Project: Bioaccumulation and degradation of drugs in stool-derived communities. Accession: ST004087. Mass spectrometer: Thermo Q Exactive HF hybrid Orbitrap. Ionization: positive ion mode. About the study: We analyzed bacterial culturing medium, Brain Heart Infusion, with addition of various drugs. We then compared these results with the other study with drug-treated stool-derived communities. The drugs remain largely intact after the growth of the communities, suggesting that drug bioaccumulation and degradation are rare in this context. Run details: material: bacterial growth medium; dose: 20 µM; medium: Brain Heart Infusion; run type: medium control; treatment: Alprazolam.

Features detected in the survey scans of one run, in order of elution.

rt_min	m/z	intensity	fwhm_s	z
0.40	559.1656	2.4e6	2	1
0.40	179.1544	2.3e6	2	-
0.40	600.1923	1.9e6	2	1
0.40	500.2673	1.9e6	2	-
0.40	213.1388	1.7e6	2	-
0.40	239.1279	1.6e6	2	-
0.40	472.2361	1.5e6	2	-
0.40	163.0755	9.6e5	2	-
0.40	424.3636	9.5e5	2	-
0.40	393.2200	8.6e5	2	-
0.40	165.1388	8.2e5	2	-
0.40	421.2514	5.6e5	2	-
0.40	172.9565	4.2e6	2	-
0.40	386.7770	2.7e6	1	-
0.40	369.2459	2.4e6	2	-
0.40	234.1322	2.4e6	2	2
0.40	359.3158	2.3e6	2	1
0.40	426.2303	2.3e6	2	-
0.40	250.1649	1.7e6	2	-
0.40	135.0918	1.6e6	2	-
0.40	248.1478	1.6e6	2	-
0.40	592.3899	1.3e6	1	-
0.40	174.9534	1.3e6	1	-
0.40	147.1128	1.1e6	2	-
0.40	213.9830	1.0e6	2	-
0.40	188.0006	9.6e5	2	-
0.40	151.1231	8.6e5	2	-
0.40	175.1191	8.5e5	4	-
0.40	199.9753	8.4e5	2	-
0.40	217.1072	8.3e5	3	-
0.40	376.3423	7.8e5	2	-
0.40	178.1227	7.7e5	2	-
0.40	341.9238	6.3e5	11	-
0.40	433.2108	5.5e5	2	-
0.40	131.9300	5.5e5	1	-
0.40	185.9833	4.1e5	5	-
0.41	355.2844	4.6e6	2	-
0.41	373.2950	3.9e6	2	-
0.41	345.2639	3.8e6	1	-
0.41	531.1344	3.3e6	2	1
0.41	572.1609	3.0e6	2	1
0.41	401.2405	1.6e6	2	-
0.41	348.3110	1.5e6	2	-
0.41	391.2920	1.1e6	2	-
0.41	226.0121	1.1e6	7	-
0.41	313.2739	9.5e5	2	-
0.41	150.0914	8.8e5	2	-
0.41	262.0746	6.0e5	2	-
0.41	529.1385	4.6e5	2	-
0.41	317.2184	4.5e5	2	-
0.41	95.0859	3.8e5	3	-
0.41	182.9389	3.7e5	6	-
0.42	119.0857	4.6e6	2	-
0.42	311.1861	2.6e6	2	-
0.42	149.1173	2.6e6	1	-
0.42	151.0754	2.2e6	2	-
0.42	73.0653	1.2e6	1	-
0.42	133.0649	1.2e6	3	-
0.42	91.0546	1.0e6	1	-
0.42	135.0806	1.0e6	1	-
0.42	164.1071	8.7e5	3	-
0.42	194.1177	7.0e5	3	-
0.42	89.0601	4.8e5	14	-
0.42	181.0145	4.2e5	7	-
0.42	92.0373	3.9e5	4	-
0.42	138.0915	2.4e6	2	-
0.42	111.0205	2.4e6	6	-
0.42	271.0634	2.3e6	2	-
0.42	224.0118	2.2e6	7	-
0.42	310.9859	1.2e6	2	-
0.42	251.1854	1.1e6	1	-
0.42	267.1704	8.3e5	3	-
0.42	230.1176	7.3e5	3	-
0.42	349.0437	6.4e5	6	-
0.42	236.1282	6.3e5	2	-
0.42	320.1702	4.7e5	2	-
0.42	148.0757	4.4e5	4	-
0.42	205.0173	4.3e5	2	-
0.42	334.0729	3.8e5	5	-
0.43	154.9903	4.6e6	7	-
0.43	77.7708	4.6e6	2	-
0.43	621.1685	4.4e6	1	-
0.43	77.7723	3.2e6	2	-
0.43	116.1436	3.1e6	2	-
0.43	227.1754	3.0e6	2	-
0.43	77.5224	2.9e6	2	-
0.43	213.1597	2.7e6	2	-
0.43	298.0742	2.7e6	1	-
0.43	311.0663	2.6e6	2	-
0.43	207.1857	2.6e6	1	-
0.43	679.0952	2.5e6	2	1
0.43	179.1543	2.3e6	1	-
0.43	181.1335	2.1e6	2	-
0.43	393.1218	2.1e6	2	-
0.43	430.2004	2.0e6	1	-
0.43	77.5238	1.9e6	2	-
0.43	110.5220	1.9e6	2	-
0.43	422.3476	1.9e6	1	-
0.43	95.0608	1.9e6	1	-
0.43	138.0550	1.6e6	7	-
0.43	359.8190	1.6e6	2	-
0.43	354.1111	1.6e6	2	-
0.43	308.0826	1.6e6	2	-
0.43	295.0745	1.4e6	2	-
0.43	207.1129	1.4e6	3	-
0.43	368.1271	1.4e6	1	-
0.43	310.6178	1.4e6	1	-
0.43	170.1176	1.4e6	2	-
0.43	193.1337	1.4e6	2	-
0.43	130.1592	1.3e6	1	-
0.43	307.5740	1.3e6	2	-
0.43	102.0917	1.1e6	3	-
0.43	169.9774	1.1e6	6	-
0.43	274.2742	1.1e6	2	-
0.43	195.1494	1.0e6	3	-
0.43	168.1020	1.0e6	9	-
0.43	135.1017	9.9e5	1	-
0.43	148.0605	9.1e5	4	-
0.43	166.1227	8.8e5	2	-
0.43	140.0707	8.1e5	4	-
0.43	273.0605	8.0e5	2	-
0.43	160.0968	7.9e5	2	-
0.43	281.0720	7.9e5	2	-
0.43	184.1333	7.8e5	2	-
0.43	83.0608	6.8e5	3	-
0.43	382.1793	6.5e5	2	-
0.43	597.9708	6.5e5	2	-
0.43	139.9987	5.5e5	5	-
0.43	301.2126	5.4e5	2	-
0.43	185.0921	5.1e5	3	-
0.43	124.0395	4.6e5	6	-
0.43	180.1020	3.8e6	3	1
0.43	265.0973	3.7e6	2	1
0.43	311.0706	3.4e6	2	-
0.43	261.1600	2.0e6	2	-
0.43	326.9201	2.0e6	2	-
0.43	231.1126	2.0e6	2	-
0.43	595.9713	1.6e6	2	-
0.43	158.0812	1.6e6	8	-
0.43	179.1179	1.3e6	3	-
0.43	112.0182	1.2e6	6	-
0.43	178.0863	1.2e6	2	-
0.43	182.1177	1.1e6	3	-
0.43	196.1333	1.1e6	3	-
0.43	285.8936	1.1e6	2	-
0.43	683.0910	1.1e6	2	-
0.43	356.2544	9.8e5	2	-
0.43	205.0771	9.7e5	2	-
0.43	191.1180	9.1e5	3	-
0.43	433.8196	9.0e5	2	-
0.43	453.3072	8.8e5	3	-
0.43	136.0758	8.7e5	7	-
0.43	78.0217	8.7e5	2	-
0.43	342.1810	8.4e5	2	-
0.43	256.1593	7.9e5	1	-
0.43	183.1493	7.9e5	2	-
0.43	88.0761	7.7e5	6	-
0.43	65.0061	7.7e5	3	-
0.43	61.2824	7.5e5	1	-
0.43	78.0230	7.3e5	2	-
0.43	247.1441	7.1e5	2	-
0.43	350.0997	7.0e5	2	-
0.43	219.1128	6.8e5	3	-
0.43	332.9111	6.7e5	2	-
0.43	122.0602	6.6e5	3	-
0.43	177.1023	6.5e5	5	-
0.43	326.0465	6.1e5	2	-
0.43	202.1227	6.0e5	14	-
0.43	327.9186	6.0e5	2	-
0.43	77.5208	5.6e5	2	-
0.43	179.0816	5.5e5	4	-
0.43	190.0863	5.3e5	2	-
0.43	175.0866	4.9e5	4	-
0.43	200.1646	4.4e5	8	-
0.44	386.0802	2.7e6	3	-
0.44	339.0830	1.0e6	5	-
0.44	170.0813	9.3e5	2	-
0.44	186.1125	7.6e5	4	-
0.44	146.0812	7.0e5	2	-
0.44	358.1762	6.5e5	3	-
0.44	223.1441	6.2e5	3	-
0.44	61.2815	5.9e5	2	-
0.44	104.0709	5.6e5	13	-
0.44	163.0867	3.9e5	4	-
0.45	284.1393	4.5e6	3	-
0.45	329.0252	4.4e6	3	1
0.45	183.1128	2.4e6	7	-
0.45	412.0387	2.0e6	7	1
0.45	370.0520	1.5e6	3	-
0.45	120.0810	1.5e6	8	-
0.45	130.0864	8.7e5	13	-
0.45	107.0528	7.6e5	5	-
0.45	91.0216	7.3e5	2	-
0.45	311.1962	7.0e5	2	-
0.45	126.0551	6.6e5	7	-
0.45	127.0867	6.1e5	2	-
0.45	215.1391	4.9e5	7	-
0.45	90.0553	2.7e6	56	-
0.45	133.0762	1.7e6	2	-
0.45	151.0867	1.7e6	8	-
0.45	108.0810	1.4e6	2	-
0.45	300.1708	1.1e6	3	-
0.45	192.1131	7.1e5	7	-
0.45	286.1552	6.2e5	3	-
0.45	160.0758	4.1e5	6	-
0.46	114.0916	4.6e6	7	1
0.46	122.0966	4.2e6	3	-
0.46	220.1445	2.8e6	3	-
0.46	188.0931	2.3e6	4	1
0.46	124.0759	1.8e6	3	-
0.46	61.0402	1.1e6	8	-
0.46	193.0973	5.2e5	4	-
0.46	232.1184	3.8e5	6	-
0.46	149.0234	3.4e5	5	-
0.47	162.0662	4.1e6	6	-
0.47	239.9954	2.5e6	5	-
0.47	385.9257	1.6e6	4	-
0.47	140.1070	9.4e5	3	-
0.47	379.1065	8.9e5	6	-
0.47	198.1243	7.6e5	4	-
0.47	318.8867	4.4e5	4	-
0.47	268.0507	3.5e5	2	-
0.47	212.1007	3.4e5	2	-
0.47	325.1251	3.4e5	2	-
0.47	281.0220	2.8e6	5	1
0.47	128.0708	2.3e6	8	-
0.47	233.1034	1.8e6	3	-
0.47	120.0446	1.4e6	5	-
0.47	201.9911	8.1e5	5	-
0.47	147.0918	6.5e5	2	-
0.47	64.0163	4.3e5	7	-
0.47	240.1231	4.0e5	7	-
0.47	105.9543	3.7e5	6	-
0.47	360.0228	3.4e5	2	-
0.47	379.9629	3.3e5	2	-
0.48	255.0765	2.3e6	2	-
0.48	201.1234	1.0e6	2	-
0.48	325.0852	3.6e5	6	-
0.48	367.1065	3.6e5	4	-
0.49	326.0798	1.9e6	6	1
0.49	194.1540	1.9e6	15	-
0.49	315.1915	1.3e6	2	-
0.49	354.2389	1.1e6	2	-
0.49	317.2072	9.8e5	2	-
0.49	327.1916	8.8e5	3	-
0.49	228.1231	7.2e5	5	-
0.49	384.3472	5.7e5	7	-
0.49	230.1751	5.7e5	2	-
0.49	239.0115	4.5e5	4	-
0.49	100.1124	4.2e5	6	-
0.49	97.0481	4.0e5	5	-
0.49	338.3420	3.6e5	7	-
0.49	106.0502	3.4e5	7	-
0.49	210.1125	1.9e6	6	-
0.49	414.0361	1.4e6	7	-
0.49	158.1540	4.0e5	6	-
0.50	301.1758	1.3e6	3	-
0.50	199.0012	9.6e5	2	-
0.50	216.1594	6.9e5	2	-
0.50	120.0657	6.5e5	14	-
0.50	407.9465	4.8e5	3	-
0.50	442.9836	3.8e5	3	-
0.50	458.1372	3.6e5	3	-
0.51	125.0711	4.5e6	10	-
0.51	197.0009	3.8e6	3	-
0.51	155.9743	1.3e6	3	-
0.51	303.0425	1.1e6	2	-
0.51	309.1902	1.1e6	2	-
0.51	253.1548	8.5e5	4	-
0.51	297.0532	8.1e5	6	-
0.51	340.2233	8.0e5	3	-
0.51	308.9954	7.4e5	2	-
0.51	119.0898	4.6e5	10	-
0.51	173.9849	4.3e5	3	-
0.51	251.1392	4.0e5	5	-
0.51	77.5238	3.9e5	2	-
0.51	147.9838	3.8e5	5	-
0.51	262.1074	3.5e5	3	-
0.51	303.1915	3.4e5	2	-
0.51	100.0760	2.4e6	7	-
0.51	120.0810	1.1e6	4	-
0.51	264.1595	5.6e5	2	-
0.51	207.1241	4.2e5	5	-
0.51	349.1756	3.4e5	2	-
0.52	164.0706	2.4e6	6	1
0.52	111.0205	1.5e6	6	-
0.52	215.0848	1.1e6	7	-
0.52	214.1436	4.5e5	3	-
0.53	116.0708	1.9e6	16	-
0.53	271.2017	1.9e6	3	1
0.53	185.1285	1.6e6	5	1
0.53	239.1391	1.4e6	4	-
0.53	166.0975	1.3e6	3	-
0.53	95.0330	1.0e6	3	-
0.53	326.2073	8.4e5	2	-
0.53	287.1603	6.8e5	4	-
0.53	112.0182	6.6e5	3	-
0.53	214.1074	6.4e5	5	-
0.53	109.0227	5.8e5	4	-
0.53	226.1074	5.4e5	5	-
0.53	228.0075	4.1e5	6	-
0.53	163.0696	4.0e5	5	-
0.53	335.1969	3.6e5	4	-
0.53	99.5126	3.5e5	3	-
0.53	86.0969	4.6e6	16	-
0.53	257.1860	4.0e6	3	1
0.53	124.0871	3.5e6	13	1
0.53	121.0762	1.9e6	5	-
0.53	155.0816	1.7e6	4	-
0.53	236.1282	1.6e6	4	-
0.53	398.2287	1.2e6	2	-
0.53	98.0604	1.2e6	5	-
0.53	172.0968	1.1e6	5	-
0.53	291.1703	8.9e5	4	-
0.53	158.1176	8.5e5	6	-
0.53	312.0641	7.5e5	2	-
0.53	212.1282	7.4e5	3	-
0.53	196.0969	7.3e5	9	-
0.53	289.1758	7.3e5	4	-
0.53	273.1444	5.5e5	2	-
0.53	265.1547	5.4e5	4	-
0.53	237.1234	4.7e5	6	-
0.53	303.0099	4.0e5	2	-
0.53	185.0923	3.4e5	2	-
0.54	356.2546	3.5e6	3	1
0.54	169.0972	2.8e6	2	-
0.54	188.1282	2.0e6	3	-
0.54	285.1442	1.8e6	3	-
0.54	230.1388	1.7e6	4	-
0.54	452.1827	1.6e6	2	1
0.54	275.1391	1.4e6	4	1
0.54	209.1285	1.3e6	9	-
0.54	188.0741	1.3e6	6	-
0.54	171.1128	9.1e5	2	-
0.54	300.1344	8.2e5	3	-
0.54	390.2389	7.9e5	2	-
0.54	299.1602	7.5e5	3	-
0.54	343.2230	7.1e5	2	-
0.54	310.0486	6.8e5	2	-
0.54	279.1704	6.6e5	2	-
0.54	475.2585	6.2e5	3	-
0.54	223.1077	5.4e5	3	-
0.54	305.1862	4.3e5	4	-
0.55	152.0344	2.1e6	2	-
0.55	144.1020	2.1e6	5	-
0.55	169.0608	2.0e6	2	-
0.55	167.0816	1.8e6	3	-
0.55	112.0760	1.7e6	4	-
0.55	342.2389	1.4e6	2	-
0.55	227.0114	1.2e6	2	-
0.55	243.1704	1.2e6	4	-
0.55	406.1951	8.2e5	3	-
0.55	116.0821	6.7e5	2	-
0.55	324.1918	6.5e5	3	-
0.55	402.0750	6.5e5	2	-
0.55	321.1812	5.1e5	4	-
0.55	410.2287	4.9e5	2	-
0.55	289.1579	4.9e5	2	-
0.55	224.1281	4.7e5	6	-
0.55	360.1808	4.2e5	2	-
0.55	283.1653	4.0e5	4	-
0.55	238.1074	3.8e5	4	-
0.55	313.1759	3.8e5	3	-
0.55	277.1547	3.6e5	2	-
0.55	128.5139	3.4e6	2	-
0.55	63.9981	3.0e6	2	-
0.55	319.1865	2.8e6	3	-
0.55	196.9567	2.8e6	4	-
0.55	97.0400	2.0e6	4	-
0.55	301.2124	1.6e6	2	-
0.55	258.1459	1.2e6	2	-
0.55	199.1442	1.1e6	3	-
0.55	241.0271	9.0e5	2	-
0.55	192.1019	8.2e5	9	-
0.55	275.1602	7.7e5	3	-
0.55	398.2649	7.6e5	2	-
0.55	379.1866	7.3e5	2	-
0.55	225.1235	7.2e5	6	-
0.55	300.2019	7.0e5	2	-
0.55	239.1492	6.9e5	2	-
0.55	218.9758	6.4e5	2	-
0.55	233.9883	6.2e5	2	-
0.55	280.1272	5.7e5	2	-
0.55	150.0584	5.4e5	7	-
0.55	344.2281	5.1e5	2	-
0.55	213.1234	5.0e5	2	-
0.55	264.1231	4.4e5	2	-
0.55	142.1228	4.4e5	7	-
0.55	92.0373	4.2e5	6	-
0.55	295.1642	4.2e5	3	-
0.55	256.1755	4.0e5	2	-
0.55	141.1023	3.9e5	6	-
0.55	311.1600	3.7e5	2	-
0.55	255.1705	3.6e5	2	-
0.55	222.1125	3.5e5	5	-
0.56	217.9774	3.2e6	2	-
0.56	117.0059	3.0e6	1	-
0.56	175.9828	2.3e6	4	-
0.56	453.3073	1.7e6	4	-
0.56	194.1289	1.5e6	6	-
